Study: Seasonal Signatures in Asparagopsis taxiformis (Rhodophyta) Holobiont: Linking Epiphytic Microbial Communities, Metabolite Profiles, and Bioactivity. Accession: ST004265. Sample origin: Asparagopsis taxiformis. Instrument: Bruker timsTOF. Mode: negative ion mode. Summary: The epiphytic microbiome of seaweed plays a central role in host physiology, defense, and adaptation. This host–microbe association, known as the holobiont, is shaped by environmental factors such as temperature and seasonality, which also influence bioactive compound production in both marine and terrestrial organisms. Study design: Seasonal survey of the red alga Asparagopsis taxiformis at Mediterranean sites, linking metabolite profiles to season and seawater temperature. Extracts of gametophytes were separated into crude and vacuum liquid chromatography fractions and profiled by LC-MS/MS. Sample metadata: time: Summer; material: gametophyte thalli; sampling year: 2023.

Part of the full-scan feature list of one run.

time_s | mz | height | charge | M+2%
479 | 309.2052 | 4.3e3 | - | -
479 | 295.1890 | 3.2e3 | - | -
479 | 596.5606 | 3.0e3 | - | -
479 | 307.8307 | 2.5e3 | - | -
479 | 383.1744 | 1.7e3 | - | -
479 | 373.0451 | 1.6e3 | - | -
479 | 367.1621 | 1.3e3 | - | -
480 | 355.7765 | 5.8e3 | - | -
480 | 447.2752 | 5.1e3 | - | -
480 | 537.3286 | 5.0e3 | - | -
480 | 527.2991 | 4.1e3 | - | -
480 | 337.2021 | 2.8e3 | - | -
480 | 535.2864 | 1.9e3 | - | -
480 | 228.8335 | 1.4e3 | - | -
482 | 349.7822 | 6.2e3 | - | -
482 | 240.7922 | 3.0e3 | - | -
482 | 400.6997 | 2.3e3 | - | -
482 | 398.7018 | 1.5e3 | - | -
482 | 343.2673 | 1.3e3 | - | -
483 | 353.2333 | 2.5e3 | - | -
483 | 433.1220 | 2.0e3 | - | -
485 | 515.0832 | 3.8e3 | - | -
486 | 820.8694 | 3.7e3 | - | -
486 | 822.8676 | 3.6e3 | - | -
486 | 393.2644 | 3.1e3 | - | -
486 | 443.3020 | 2.3e3 | - | -
486 | 164.8992 | 1.9e3 | - | -
486 | 162.9014 | 1.8e3 | - | -
487 | 776.9199 | 6.6e3 | 1 | 39
487 | 486.9708 | 5.5e3 | - | -
487 | 472.9562 | 5.2e3 | - | -
487 | 242.7901 | 3.8e3 | - | -
487 | 474.9538 | 3.4e3 | - | -
487 | 265.2176 | 3.4e3 | - | -
487 | 868.8556 | 3.3e3 | - | -
487 | 488.9690 | 3.2e3 | - | -
487 | 800.9647 | 2.5e3 | - | -
488 | 327.2908 | 4.0e3 | - | -
488 | 288.7380 | 1.7e3 | - | -
488 | 683.1216 | 1.5e3 | - | -
489 | 637.3357 | 1.8e3 | - | -
489 | 786.9456 | 1.6e3 | - | -
489 | 489.2692 | 1.3e3 | - | -
490 | 429.6902 | 6.0e3 | - | -
490 | 433.6863 | 5.1e3 | - | -
490 | 517.3379 | 3.3e3 | - | -
490 | 577.3590 | 3.1e3 | - | -
491 | 453.2037 | 1.4e3 | - | -
491 | 469.2375 | 1.2e3 | - | -
493 | 626.4956 | 1.7e3 | - | -
493 | 828.8922 | 1.3e3 | - | -
494 | 669.3855 | 1.8e3 | - | -
495 | 323.8851 | 3.5e3 | - | -
495 | 748.9687 | 3.3e3 | - | -
495 | 784.9447 | 3.2e3 | - | -
495 | 329.2125 | 3.2e3 | - | -
495 | 335.2210 | 1.9e3 | - | -
495 | 321.2054 | 1.7e3 | - | -
495 | 770.8692 | 1.5e3 | - | -
495 | 559.4218 | 1.4e3 | - | -
496 | 603.0471 | 5.1e3 | - | -
496 | 639.0238 | 4.8e3 | - | -
496 | 682.9736 | 2.4e3 | - | -
496 | 293.2098 | 2.2e3 | - | -
496 | 684.9706 | 2.0e3 | - | -
496 | 649.0530 | 2.0e3 | - | -
497 | 311.2592 | 5.1e3 | - | -
497 | 221.1546 | 1.8e3 | - | -
497 | 663.0677 | 1.7e3 | - | -
497 | 364.2864 | 1.7e3 | - | -
497 | 405.2853 | 1.3e3 | - | -
499 | 384.8899 | 5.9e3 | - | -
499 | 449.3309 | 4.9e3 | - | -
499 | 382.8922 | 2.8e3 | - | -
500 | 569.2012 | 3.8e3 | - | -
500 | 443.1414 | 2.0e3 | - | -
500 | 325.2748 | 1.9e3 | - | -
500 | 290.7755 | 1.8e3 | - | -
500 | 118.9267 | 1.7e3 | - | -
500 | 422.3278 | 1.6e3 | - | -
501 | 732.8943 | 4.8e3 | 1 | 39
501 | 506.2134 | 4.0e3 | - | -
501 | 533.2241 | 2.8e3 | - | -
501 | 429.2473 | 2.5e3 | - | -
501 | 768.8707 | 2.1e3 | - | -
502 | 499.1926 | 3.3e3 | - | -
502 | 559.2143 | 3.2e3 | - | -
502 | 337.2383 | 2.6e3 | - | -
502 | 537.1670 | 1.9e3 | - | -
502 | 640.0276 | 1.1e3 | - | -
504 | 535.1695 | 5.3e3 | - | -
504 | 396.3481 | 3.3e3 | - | -
504 | 405.3101 | 2.3e3 | - | -
504 | 730.9580 | 1.7e3 | - | -
504 | 545.1979 | 1.6e3 | - | -
504 | 363.2902 | 1.3e3 | - | -
504 | 288.7382 | 1.2e3 | - | -
505 | 438.8193 | 4.9e3 | - | -
505 | 387.7391 | 4.6e3 | - | -
505 | 385.7411 | 4.2e3 | - | -
505 | 210.8874 | 3.8e3 | - | -
505 | 595.0190 | 2.2e3 | - | -
505 | 325.2156 | 2.0e3 | - | -
506 | 295.0530 | 6.4e3 | - | -
506 | 259.2435 | 3.0e3 | - | -
506 | 609.0127 | 2.7e3 | - | -
506 | 186.8606 | 1.6e3 | - | -
506 | 760.9699 | 1.6e3 | - | -
506 | 208.9081 | 1.4e3 | - | -
506 | 824.8691 | 1.3e3 | - | -
506 | 166.8974 | 1.1e3 | - | -
507 | 293.0550 | 7.1e3 | - | -
507 | 427.6924 | 5.3e3 | - | -
507 | 435.6847 | 4.7e3 | - | -
507 | 547.4210 | 2.3e3 | - | -
507 | 475.3452 | 2.2e3 | - | -
507 | 309.2044 | 1.6e3 | - | -
509 | 742.9601 | 5.8e3 | - | -
509 | 571.5119 | 4.1e3 | - | -
509 | 778.9360 | 3.5e3 | - | -
509 | 870.8709 | 1.7e3 | - | -
510 | 802.8945 | 7.3e3 | 1 | -
510 | 635.2804 | 4.2e3 | - | -
510 | 892.8329 | 4.1e3 | - | -
510 | 290.7755 | 3.6e3 | - | -
510 | 846.8447 | 3.3e3 | - | -
512 | 477.3044 | 7.8e3 | - | -
512 | 872.8502 | 5.0e3 | - | -
514 | 649.3801 | 6.4e3 | - | -
514 | 539.2141 | 4.7e3 | - | -
514 | 317.2121 | 3.6e3 | - | -
514 | 908.8268 | 3.3e3 | - | -
514 | 589.3588 | 3.2e3 | - | -
514 | 525.3432 | 2.9e3 | - | -
514 | 343.2674 | 2.0e3 | - | -
514 | 291.2334 | 1.6e3 | - | -
515 | 433.3331 | 6.1e3 | 1 | -
515 | 341.3065 | 2.8e3 | - | -
517 | 605.0634 | 7.3e3 | - | -
517 | 373.0668 | 6.4e3 | - | -
517 | 651.0684 | 3.7e3 | - | -
517 | 665.0842 | 2.6e3 | - | -
517 | 686.9870 | 2.2e3 | - | -
517 | 684.9876 | 1.9e3 | - | -
518 | 329.2488 | 5.7e3 | - | -
518 | 532.2300 | 4.9e3 | 1 | -
518 | 595.2168 | 4.6e3 | 1 | 41
518 | 559.2426 | 3.7e3 | - | -
518 | 687.1518 | 2.6e3 | - | -
520 | 486.2582 | 5.9e3 | 1 | 103
520 | 507.6011 | 5.9e3 | - | -
520 | 549.2461 | 2.9e3 | - | -
522 | 507.2174 | 7.6e3 | 1 | -
522 | 484.3054 | 7.3e3 | - | -
522 | 337.2750 | 6.2e3 | - | -
522 | 505.2197 | 6.2e3 | - | -
522 | 515.2493 | 5.9e3 | - | -
522 | 477.3613 | 5.2e3 | - | -
522 | 529.2651 | 3.9e3 | - | -
522 | 442.2324 | 3.9e3 | - | -
522 | 531.2626 | 3.7e3 | - | -
522 | 551.2438 | 3.6e3 | - | -
522 | 497.0772 | 1.8e3 | - | -
522 | 316.7401 | 1.3e3 | - | -
522 | 127.0016 | 1.2e3 | - | -
523 | 406.3325 | 6.1e3 | - | -
523 | 422.3272 | 4.6e3 | - | -
523 | 408.3117 | 3.9e3 | - | -
523 | 435.3226 | 3.6e3 | - | -
523 | 452.3378 | 2.6e3 | - | -
523 | 469.3209 | 2.5e3 | - | -
523 | 425.2934 | 2.1e3 | - | -
523 | 365.2186 | 2.0e3 | - | -
523 | 449.3376 | 2.0e3 | - | -
523 | 511.3284 | 1.7e3 | - | -
525 | 307.1956 | 5.8e3 | - | -
525 | 433.3427 | 2.4e3 | - | -
525 | 597.0372 | 2.2e3 | - | -
525 | 430.3341 | 1.7e3 | - | -
527 | 467.2316 | 3.4e3 | - | -
527 | 341.2702 | 3.2e3 | - | -
527 | 265.2179 | 2.2e3 | - | -
527 | 522.3861 | 1.8e3 | - | -
527 | 633.0135 | 1.7e3 | - | -
527 | 144.9648 | 1.6e3 | - | -
529 | 490.2186 | 6.2e3 | - | -
529 | 599.1542 | 6.2e3 | - | -
529 | 689.1678 | 6.0e3 | 1 | -
529 | 585.2559 | 5.9e3 | 1 | -
529 | 621.2324 | 5.8e3 | 1 | 47
529 | 597.1560 | 5.8e3 | - | -
529 | 558.2450 | 5.6e3 | - | -
529 | 580.2260 | 5.5e3 | - | -
529 | 607.2617 | 5.3e3 | - | -
529 | 534.3028 | 5.0e3 | - | -
529 | 641.1811 | 3.4e3 | - | -
529 | 866.8404 | 3.4e3 | - | -
529 | 643.1805 | 3.1e3 | - | -
529 | 285.2630 | 2.7e3 | - | -
529 | 713.1683 | 2.6e3 | - | -
